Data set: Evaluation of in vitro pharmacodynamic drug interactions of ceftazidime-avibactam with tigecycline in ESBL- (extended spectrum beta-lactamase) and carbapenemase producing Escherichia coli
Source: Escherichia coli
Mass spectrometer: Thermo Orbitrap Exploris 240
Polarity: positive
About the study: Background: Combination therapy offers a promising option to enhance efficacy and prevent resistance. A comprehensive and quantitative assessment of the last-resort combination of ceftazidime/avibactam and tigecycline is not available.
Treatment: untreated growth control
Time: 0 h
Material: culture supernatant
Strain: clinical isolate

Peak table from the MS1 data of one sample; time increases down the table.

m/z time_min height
552.4102 0.71 8.5e5
685.4347 0.71 8.2e5
702.2126 0.71 7.8e5
485.2895 0.72 4.8e6
502.3160 0.72 4.3e6
338.3415 0.72 4.2e6
468.3892 0.72 2.7e6
350.3263 0.72 1.7e6
526.4310 0.72 1.5e6
482.4048 0.72 1.4e6
380.3369 0.72 1.4e6
570.4571 0.72 1.2e6
363.3103 0.72 1.0e6
614.4829 0.72 9.9e5
406.2434 0.72 8.8e5
688.5195 0.72 7.7e5
540.4465 0.72 7.2e5
496.4205 0.72 7.1e5
475.2975 0.72 6.8e5
452.3944 0.72 6.6e5
584.4727 0.72 6.4e5
658.5091 0.72 6.4e5
680.4793 0.74 6.9e6
424.3631 0.74 2.6e6
512.4154 0.74 2.5e6
468.3682 0.74 2.4e6
556.4415 0.74 2.3e6
600.4676 0.74 1.6e6
333.2997 0.74 1.6e6
269.1383 0.74 1.3e6
644.4935 0.74 1.3e6
438.3788 0.74 1.2e6
257.1383 0.74 1.2e6
508.3606 0.74 1.1e6
275.1278 0.74 9.8e5
318.2401 0.74 9.2e5
494.3449 0.74 8.2e5
486.3786 0.74 8.2e5
241.1434 0.74 7.8e5
394.3526 0.74 7.7e5
317.1592 0.74 7.6e5
229.1433 0.74 7.2e5
319.2841 0.74 6.8e5
243.1014 0.74 6.4e5
301.1643 0.74 6.1e5
306.1908 0.74 6.1e5
415.2114 0.75 6.9e6
536.1649 0.75 4.3e6
432.2379 0.75 2.4e6
454.3525 0.75 2.0e6
440.3369 0.75 1.1e6
610.1834 0.75 9.6e5
251.2004 0.75 7.9e5
171.1379 0.75 7.9e5
307.1538 0.75 7.0e5
290.2088 0.75 6.4e5
472.3630 0.75 6.1e5
326.3779 0.77 5.7e6
336.2507 0.77 1.6e6
334.2350 0.77 1.6e6
338.2663 0.77 1.1e6
254.2478 0.77 8.7e5
322.2011 0.77 8.6e5
484.3631 0.77 8.3e5
282.2425 0.77 8.1e5
312.2532 0.78 6.2e6
292.2270 0.78 4.9e6
316.2844 0.78 4.6e6
314.2688 0.78 4.3e6
310.2375 0.78 4.3e6
252.2321 0.78 3.5e6
387.1930 0.78 3.2e6
313.2484 0.78 2.3e6
320.1702 0.78 1.4e6
472.3015 0.78 1.4e6
228.1957 0.78 1.1e6
263.2368 0.78 1.1e6
295.2266 0.78 9.4e5
240.1957 0.78 7.6e5
271.1176 0.78 7.0e5
303.1436 0.78 6.2e5
344.2430 0.80 3.7e6
299.2327 0.80 3.4e6
347.2327 0.80 2.1e6
328.2480 0.80 2.1e6
373.2332 0.80 1.7e6
279.2317 0.80 1.7e6
308.2219 0.80 1.6e6
350.2300 0.80 1.1e6
277.2160 0.80 1.1e6
276.2320 0.80 8.7e5
384.2855 0.80 8.3e5
418.2699 0.80 7.5e5
261.2212 0.80 7.5e5
266.2114 0.80 7.4e5
366.2250 0.80 7.3e5
396.2855 0.80 6.0e5
284.2218 0.80 5.8e5
340.2229 0.81 7.2e6
332.2794 0.81 3.7e6
278.2477 0.81 3.7e6
330.2638 0.81 3.2e6
284.3310 0.81 2.5e6
327.1913 0.81 2.2e6
270.2427 0.81 2.0e6
172.1331 0.81 1.5e6
341.2069 0.81 1.4e6
309.2269 0.81 1.3e6
326.2324 0.81 1.2e6
200.1644 0.81 1.0e6
288.2531 0.81 9.5e5
226.1800 0.81 8.3e5
380.2542 0.81 8.3e5
285.2171 0.81 7.6e5
352.2458 0.81 6.7e5
327.2277 0.81 6.1e5
349.2485 0.81 5.9e5
358.2223 0.81 5.9e5
356.2543 0.83 6.0e6
368.2544 0.83 5.4e6
305.1858 0.83 4.2e6
467.3226 0.83 4.0e6
354.2386 0.83 3.5e6
297.2171 0.83 3.3e6
158.1174 0.83 2.9e6
325.1756 0.83 2.8e6
331.2011 0.83 2.2e6
261.1597 0.83 2.0e6
341.2433 0.83 1.9e6
301.2120 0.83 1.6e6
181.1335 0.83 1.5e6
186.1487 0.83 1.5e6
420.2493 0.83 1.2e6
329.2433 0.83 8.5e5
198.1487 0.83 6.7e5
471.2446 0.84 5.6e6
489.3068 0.84 4.9e6
392.2543 0.84 4.6e6
213.1597 0.84 4.3e6
376.2228 0.84 3.0e6
473.2760 0.84 2.0e6
505.3018 0.84 1.7e6
346.2601 0.84 1.7e6
476.3062 0.84 1.5e6
324.1917 0.84 1.5e6
386.2284 0.84 1.4e6
358.2335 0.84 1.3e6
230.2477 0.84 1.0e6
417.2164 0.84 9.8e5
378.2384 0.84 8.4e5
307.2377 0.84 8.2e5
460.2643 0.84 7.7e5
425.2756 0.84 6.9e5
414.2597 0.84 6.7e5
359.1812 0.84 6.2e5
257.1859 0.86 3.8e6
369.1655 0.86 2.7e6
374.2284 0.86 1.8e6
423.2600 0.86 1.7e6
429.2706 0.86 1.2e6
498.3028 0.86 1.2e6
553.3336 0.86 1.1e6
511.2870 0.86 8.4e5
170.1174 0.86 7.6e5
612.3341 0.86 7.5e5
582.3247 0.86 7.4e5
489.2368 0.87 1.4e6
196.1160 0.87 1.1e6
553.8009 0.87 8.8e5
303.2139 0.89 1.2e6
376.2552 0.89 9.3e5
403.1498 0.89 9.1e5
118.0861 0.91 5.1e6
195.1225 0.91 7.8e5
411.2601 0.92 1.8e6
261.1269 0.92 1.1e6
527.2821 0.92 9.8e5
243.1702 0.92 7.0e5
332.2178 0.94 4.6e6
415.2550 0.94 3.6e6
463.2888 0.94 2.6e6
497.2716 0.94 2.4e6
479.2626 0.94 1.5e6
364.1840 0.94 1.1e6
291.1701 0.94 1.0e6
440.2502 0.94 9.2e5
431.2499 0.94 7.0e5
243.1491 0.94 6.2e5
397.2443 0.94 6.2e5
479.2973 0.95 2.1e6
270.1924 0.95 1.9e6
371.2287 0.95 1.1e6
360.1585 0.95 9.8e5
321.1807 0.95 9.6e5
328.1868 0.95 9.3e5
344.2414 0.95 6.6e5
255.1702 0.97 3.2e6
227.1389 0.97 3.0e6
376.1864 0.97 2.7e6
350.1743 0.97 2.0e6
584.3285 0.97 1.6e6
259.1651 0.97 1.5e6
340.1866 0.97 1.3e6
360.1915 0.97 1.1e6
355.1497 0.97 9.8e5
201.1233 0.97 8.7e5
485.2601 0.98 2.3e6
261.1231 0.98 2.0e6
213.1233 0.98 1.5e6
464.2922 0.98 7.6e5
406.1970 0.98 7.5e5
343.2356 0.98 6.1e5
584.3648 0.98 5.9e5
659.4697 1.00 4.0e6
683.4693 1.00 3.6e6
586.3805 1.00 3.4e6
782.5378 1.00 3.2e6
471.2447 1.00 2.5e6
247.1110 1.00 1.4e6
780.5216 1.00 1.2e6
505.3018 1.00 9.4e5
769.5248 1.00 9.1e5
183.1491 1.00 8.0e5
443.2499 1.00 7.4e5
151.1229 1.00 7.3e5
183.1127 1.00 7.1e5
675.4642 1.00 6.8e5
245.1759 1.00 6.6e5
585.4331 1.00 6.5e5
669.4537 1.01 6.9e6
366.2361 1.01 5.9e6
181.0970 1.01 4.2e6
382.2101 1.01 3.1e6
199.1804 1.01 2.6e6
709.4828 1.01 2.0e6
120.0806 1.01 1.5e6
754.5062 1.01 1.4e6
385.1967 1.01 1.4e6
707.4667 1.01 1.4e6
588.3421 1.01 1.3e6
295.1109 1.01 1.2e6
246.1826 1.01 1.2e6
316.1290 1.01 1.1e6
572.3107 1.01 1.1e6
511.3317 1.01 1.0e6
766.5061 1.01 1.0e6
477.2470 1.01 9.9e5
211.1076 1.01 8.7e5
620.3646 1.01 8.3e5
586.3261 1.01 7.0e5
169.0970 1.01 7.0e5
337.2231 1.01 6.5e5
228.4168 1.01 6.3e5
740.4906 1.01 6.1e5
570.3490 1.01 6.0e5
199.1076 1.03 4.5e6
326.2072 1.03 3.9e6
289.1543 1.03 3.9e6
657.4540 1.03 3.8e6
489.2737 1.03 3.7e6
655.4380 1.03 3.4e6
360.2127 1.03 2.9e6
330.2385 1.03 2.9e6
394.2334 1.03 2.5e6
350.2047 1.03 2.5e6
560.4011 1.03 2.5e6
461.2731 1.03 2.1e6
364.2204 1.03 2.0e6
532.3101 1.03 1.8e6
693.4511 1.03 1.4e6
366.1787 1.03 1.3e6
441.2973 1.03 1.2e6
185.1647 1.03 1.2e6
380.1943 1.03 1.2e6
492.2894 1.03 1.2e6
681.4516 1.03 1.1e6
622.4166 1.03 1.1e6
408.2492 1.03 1.0e6
445.3018 1.03 9.0e5
449.2734 1.03 8.0e5
172.0967 1.03 7.5e5
574.4170 1.03 7.4e5
548.2837 1.03 7.3e5
302.2072 1.03 7.2e5
268.1290 1.03 7.0e5
315.2104 1.03 6.6e5
378.2134 1.03 6.5e5
523.2584 1.03 5.9e5
70.0650 1.05 3.8e6
643.4380 1.05 3.4e6
318.2021 1.05 2.3e6
572.4011 1.05 1.6e6
171.1491 1.05 9.5e5
313.1544 1.05 7.2e5
665.4200 1.05 6.5e5
242.1862 1.06 3.5e6
199.1440 1.06 2.6e6
653.4206 1.06 5.9e5
314.2072 1.08 3.8e6
631.4381 1.08 1.0e6
263.1424 1.08 1.0e6
333.2214 1.08 7.6e5
641.4225 1.08 6.2e5
414.2346 1.08 5.8e5
338.2047 1.09 2.5e6
336.1916 1.09 1.7e6
354.1787 1.09 1.3e6
90.0548 1.11 2.9e6
88.1119 1.11 9.7e5
173.1283 1.11 6.2e5
132.1017 1.12 7.1e6
544.3700 1.12 7.6e5
155.0814 1.15 1.8e6
120.0806 1.15 1.3e6
90.0548 1.19 2.8e6
132.0654 1.23 2.5e6
594.3974 1.29 5.9e5
76.0392 1.31 9.2e5
154.0861 1.37 3.1e6
228.1705 1.38 5.9e5
304.2996 1.43 3.7e6
333.3342 1.43 1.9e6
354.2384 1.43 9.5e5
347.2326 1.43 6.6e5
251.1567 1.43 6.4e5
340.2228 1.46 5.3e6
370.2698 1.46 4.0e6
373.2330 1.46 7.5e5
341.2069 1.46 6.8e5
297.2170 1.48 1.8e6
283.2013 1.48 6.1e5
359.2174 1.49 1.9e6
327.1911 1.49 1.1e6
252.1474 1.49 9.1e5
603.3958 1.49 8.9e5
344.2277 1.49 7.3e5
381.1993 1.49 6.7e5
400.2803 1.49 5.9e5
301.2119 1.51 2.0e6
283.1749 1.51 1.1e6
300.2014 1.51 8.0e5
154.0861 1.52 4.5e6
195.1127 1.52 2.5e6
239.1488 1.52 1.5e6
344.2437 1.52 9.5e5
356.2541 1.54 3.9e6
325.1755 1.54 2.9e6
467.3224 1.54 2.0e6
365.1857 1.54 1.9e6
357.2017 1.54 1.6e6
386.2646 1.54 9.2e5
112.1120 1.54 9.1e5
411.2311 1.54 8.3e5
379.1839 1.54 6.0e5
368.2541 1.55 5.9e6
331.2013 1.55 4.6e6
243.1702 1.55 3.8e6
144.1017 1.55 3.6e6
287.1963 1.55 3.1e6
202.0861 1.55 2.2e6
363.2275 1.55 2.2e6
323.1421 1.55 2.1e6
311.1598 1.55 2.0e6
453.3068 1.55 1.7e6
359.1597 1.55 1.6e6
321.1805 1.55 1.6e6
294.1808 1.55 1.5e6
343.1860 1.55 1.2e6
195.1225 1.55 1.2e6
372.2490 1.55 1.2e6
397.2119 1.55 1.1e6
181.1334 1.55 1.1e6
402.2385 1.55 1.0e6
349.2119 1.55 1.0e6
335.1961 1.55 9.1e5
362.2070 1.55 8.8e5
167.0813 1.55 8.0e5
269.1859 1.55 7.6e5
428.2754 1.55 5.9e5
275.1422 1.57 6.5e6
261.1231 1.57 5.1e6
192.1018 1.57 5.1e6
213.1232 1.57 4.7e6
274.2738 1.57 2.9e6
273.1807 1.57 1.9e6
370.2333 1.57 1.5e6
178.0683 1.57 1.4e6
239.1389 1.57 1.4e6
251.1752 1.57 9.5e5
384.2491 1.57 8.9e5
376.2224 1.57 7.2e5
517.3592 1.57 5.9e5
319.1687 1.57 5.9e5
151.1228 1.58 6.5e6
101.0789 1.58 4.7e6
163.1228 1.58 9.8e5
230.2477 1.58 9.6e5
100.0778 1.58 6.6e5
178.1337 1.58 6.5e5
246.2425 1.60 4.3e6
